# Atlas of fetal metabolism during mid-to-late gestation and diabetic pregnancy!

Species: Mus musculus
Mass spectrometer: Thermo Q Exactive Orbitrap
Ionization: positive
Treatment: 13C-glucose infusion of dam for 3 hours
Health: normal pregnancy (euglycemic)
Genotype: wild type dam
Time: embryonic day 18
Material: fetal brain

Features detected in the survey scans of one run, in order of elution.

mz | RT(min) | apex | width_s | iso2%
174.1124 | 4.81 | 4.1e4 | 26 | -
274.0915 | 4.81 | 2.7e4 | 32 | -
277.0943 | 4.81 | 1.7e4 | 51 | -
104.0727 | 4.81 | 1.5e4 | 22 | -
110.0716 | 4.81 | 1.3e4 | 48 | -
204.0436 | 4.86 | 1.8e5 | 13 | -
119.0835 | 4.86 | 1.5e5 | 22 | -
286.0962 | 4.86 | 1.4e5 | 19 | -
320.1809 | 4.86 | 1.3e5 | 25 | 20
400.1818 | 4.86 | 1.1e5 | 28 | -
118.0958 | 4.86 | 1.1e5 | 25 | -
118.0808 | 4.86 | 1.0e5 | 29 | -
118.0757 | 4.86 | 1.0e5 | 28 | -
118.0779 | 4.86 | 1.0e5 | 16 | -
118.0794 | 4.86 | 5.4e4 | 32 | -
204.0981 | 4.86 | 4.8e4 | 32 | -
413.1405 | 4.86 | 4.4e4 | 35 | -
235.1648 | 4.86 | 3.1e4 | 19 | -
430.1549 | 4.86 | 2.7e4 | 19 | -
184.0637 | 4.86 | 2.1e4 | 28 | -
449.2224 | 4.86 | 1.8e4 | 29 | -
405.1577 | 4.86 | 1.6e4 | 25 | -
333.1681 | 4.86 | 1.4e4 | 41 | -
199.1693 | 4.86 | 1.3e4 | 19 | -
150.1059 | 4.92 | 1.4e5 | 22 | -
132.1207 | 4.92 | 1.3e5 | 22 | -
204.1975 | 4.92 | 9.2e4 | 19 | -
150.0337 | 4.92 | 6.4e4 | 29 | -
150.0503 | 4.92 | 5.5e4 | 29 | -
368.1476 | 4.92 | 3.8e4 | 25 | -
176.1392 | 4.92 | 2.5e4 | 25 | -
471.2048 | 4.92 | 2.2e4 | 29 | -
339.1002 | 4.92 | 2.0e4 | 45 | -
332.0956 | 4.92 | 1.7e4 | 16 | -
198.1124 | 4.92 | 1.6e4 | 47 | -
245.1853 | 4.92 | 1.5e4 | 29 | -
211.0686 | 4.97 | 1.9e5 | 28 | 14
118.0899 | 4.97 | 1.8e5 | 32 | -
418.1383 | 4.97 | 1.3e5 | 25 | -
151.0577 | 4.97 | 1.3e5 | 29 | -
